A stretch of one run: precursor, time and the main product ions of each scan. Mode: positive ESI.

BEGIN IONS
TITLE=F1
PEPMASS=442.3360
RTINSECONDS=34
59.0514 55
117.0937 103
175.1327 195
233.1738 129
382.2745 123
425.3146 999
442.3401 973
END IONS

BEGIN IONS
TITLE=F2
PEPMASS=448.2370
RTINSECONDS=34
59.0629 188
60.0651 37
105.0679 67
111.0426 12
133.0648 116
196.0373 133
267.1268 39
297.1248 112
297.1364 61
387.1839 186
411.9686 24
431.1960 283
431.2161 25
448.2401 999
END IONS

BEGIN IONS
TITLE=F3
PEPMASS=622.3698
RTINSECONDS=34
219.1739 999
236.1434 52
387.1771 94
387.1950 66
622.3740 803
END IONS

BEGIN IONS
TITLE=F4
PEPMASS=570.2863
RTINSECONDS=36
116.9687 118
195.0365 934
570.2852 999
END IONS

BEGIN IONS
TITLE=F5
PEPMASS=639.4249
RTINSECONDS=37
233.1325 101
253.0935 72
264.1738 837
445.2295 57
639.4187 999
END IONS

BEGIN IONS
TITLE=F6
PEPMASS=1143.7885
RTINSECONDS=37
376.2600 565
393.2869 999
751.5125 310
768.5381 783
1143.7889 175
END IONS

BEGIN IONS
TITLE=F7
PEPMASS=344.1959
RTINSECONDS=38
59.0634 859
98.9850 155
135.0512 110
152.0632 71
153.0705 56
174.9912 71
201.0546 287
233.0376 69
286.1443 832
309.2002 87
327.0041 89
327.0798 999
327.1984 216
344.1938 668
END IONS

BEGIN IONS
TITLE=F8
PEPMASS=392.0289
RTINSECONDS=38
55.0566 76
149.0225 125
149.0380 42
175.1499 136
195.0377 95
271.9430 999
332.0404 312
357.2836 129
375.2218 449
375.2465 331
376.2639 758
END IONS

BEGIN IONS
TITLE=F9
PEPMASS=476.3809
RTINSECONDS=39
100.1129 103
376.2580 333
377.2625 999
END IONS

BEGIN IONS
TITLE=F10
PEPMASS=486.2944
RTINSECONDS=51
83.0867 31
100.1138 298
111.1012 27
195.0356 36
331.1293 90
387.1738 38
387.1895 38
387.2066 59
433.3698 27
451.2027 41
451.3512 59
468.3866 70
469.3553 28
486.2949 999
END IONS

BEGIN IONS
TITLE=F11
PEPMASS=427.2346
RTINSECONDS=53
59.0631 346
409.3215 19
427.2356 999
END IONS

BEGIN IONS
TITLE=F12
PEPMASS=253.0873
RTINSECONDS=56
59.0629 385
116.9683 719
134.9782 63
152.9887 40
195.0359 999
253.0883 92
END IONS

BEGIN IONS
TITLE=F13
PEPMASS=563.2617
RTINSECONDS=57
59.0618 151
195.0390 130
294.8698 20
459.3157 34
503.1405 18
503.2984 122
503.3289 27
521.3258 27
563.2676 999
END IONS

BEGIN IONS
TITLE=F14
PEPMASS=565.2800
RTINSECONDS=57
59.0619 82
195.0348 93
329.0074 65
371.0320 18
371.0558 236
443.3015 20
449.1417 20
505.2527 21
505.3177 49
506.2420 56
509.2070 51
509.2307 90
563.4603 30
565.2759 999
END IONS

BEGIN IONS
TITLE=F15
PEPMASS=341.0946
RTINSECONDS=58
98.9724 36
228.0910 247
247.0437 29
247.0715 215
341.0972 999
END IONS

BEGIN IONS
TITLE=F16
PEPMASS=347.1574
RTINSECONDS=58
59.0650 113
91.0518 165
91.0572 264
116.9665 79
165.0675 19
181.1122 79
195.0336 41
198.1255 423
237.0755 23
240.0914 45
302.9645 51
303.0222 77
347.1551 999
END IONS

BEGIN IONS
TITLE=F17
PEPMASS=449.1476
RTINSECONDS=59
59.0644 47
119.0859 45
147.1170 50
260.9943 124
337.0234 485
367.1407 79
389.3701 61
393.0829 999
413.3510 104
432.2503 85
449.1525 842
END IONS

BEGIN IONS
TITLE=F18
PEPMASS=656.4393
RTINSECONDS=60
89.0587 27
133.0875 55
177.1120 29
247.2049 30
273.2245 14
291.2325 76
297.2326 13
317.2340 18
353.1989 14
584.8457 18
635.3745 16
647.9229 135
648.4316 13
656.4319 999
END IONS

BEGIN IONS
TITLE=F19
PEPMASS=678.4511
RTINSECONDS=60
133.0879 48
177.1133 30
237.0895 31
247.1979 29
291.2255 21
291.2394 27
366.1356 32
559.1440 23
559.1802 21
617.1682 95
617.1922 29
618.1769 429
669.9357 106
678.4531 999
END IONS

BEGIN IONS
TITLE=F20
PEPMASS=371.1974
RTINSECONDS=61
59.0618 641
116.9675 203
134.9911 68
175.0135 415
184.8570 159
195.0334 385
195.0480 224
228.9274 88
268.2708 239
292.9998 75
311.1841 77
315.1367 826
329.0179 106
371.1954 999
END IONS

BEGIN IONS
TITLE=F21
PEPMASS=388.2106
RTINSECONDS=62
129.0564 64
147.0653 55
175.0164 234
259.0860 100
315.1392 518
371.1960 999
371.3101 149
388.2100 336
END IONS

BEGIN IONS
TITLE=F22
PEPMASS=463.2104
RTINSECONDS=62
59.0616 238
195.0285 64
280.8939 17
342.0193 19
376.2288 79
376.2639 195
380.9657 40
381.1133 159
403.1338 82
463.2081 999
END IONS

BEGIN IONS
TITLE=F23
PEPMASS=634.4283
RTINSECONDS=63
89.0613 30
133.0852 51
221.1376 43
247.2067 45
291.2289 60
317.2368 36
555.3885 30
556.1581 27
572.1595 41
617.1728 54
617.1952 57
625.9071 155
626.4028 43
634.4242 999
END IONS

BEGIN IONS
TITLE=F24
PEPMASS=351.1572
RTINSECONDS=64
59.0640 46
149.0235 58
193.0656 379
203.0849 68
203.0950 51
231.0873 72
232.9888 127
250.9928 57
259.0692 144
277.0905 999
295.0953 143
333.2080 130
334.2922 44
END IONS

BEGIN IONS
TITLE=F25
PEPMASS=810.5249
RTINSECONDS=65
557.1649 70
616.1746 999
810.5308 174
END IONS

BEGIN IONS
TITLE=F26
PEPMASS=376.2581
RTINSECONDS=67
154.9334 25
209.1278 74
256.9659 446
275.1721 41
292.1838 26
292.2014 34
293.1899 85
299.0680 26
302.1838 128
316.0092 75
341.2634 46
341.3015 250
359.3195 47
376.2570 999
END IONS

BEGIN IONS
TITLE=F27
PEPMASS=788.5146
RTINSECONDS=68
89.0617 24
102.0683 25
133.0868 7
177.1166 25
184.0729 25
274.3007 31
291.2353 21
617.4288 31
726.2411 151
726.3762 17
780.0243 52
788.5100 999
END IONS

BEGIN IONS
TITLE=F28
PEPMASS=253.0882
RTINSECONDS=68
59.0627 389
116.9679 620
134.9793 66
195.0355 999
253.0881 98
END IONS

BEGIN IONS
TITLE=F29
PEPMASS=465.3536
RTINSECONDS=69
59.0630 467
133.1029 55
171.1108 185
195.0290 99
240.9877 220
257.0373 303
275.2061 353
289.2597 80
301.1298 164
339.0148 174
429.3344 98
447.3296 999
447.3594 100
END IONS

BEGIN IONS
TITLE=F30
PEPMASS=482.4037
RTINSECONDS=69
89.0598 93
133.0852 153
184.0739 685
239.1459 129
283.1760 728
383.3325 102
401.3390 167
411.3175 233
419.3417 107
429.3360 292
447.3243 154
447.3445 121
465.3591 591
482.4020 999
END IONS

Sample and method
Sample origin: Homo sapiens
Clinical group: treatment-resistant depression
Method: QTOF positive mode
Time: about 3 weeks, before tenth ECT
Treatment: electroconvulsive therapy
Material: blood plasma
Project: Metabolomics Workbench ST000775 - GNPS - Michigan Biomarkers for Refractory Depression (Bluebird) metabolomics pilot study
Repository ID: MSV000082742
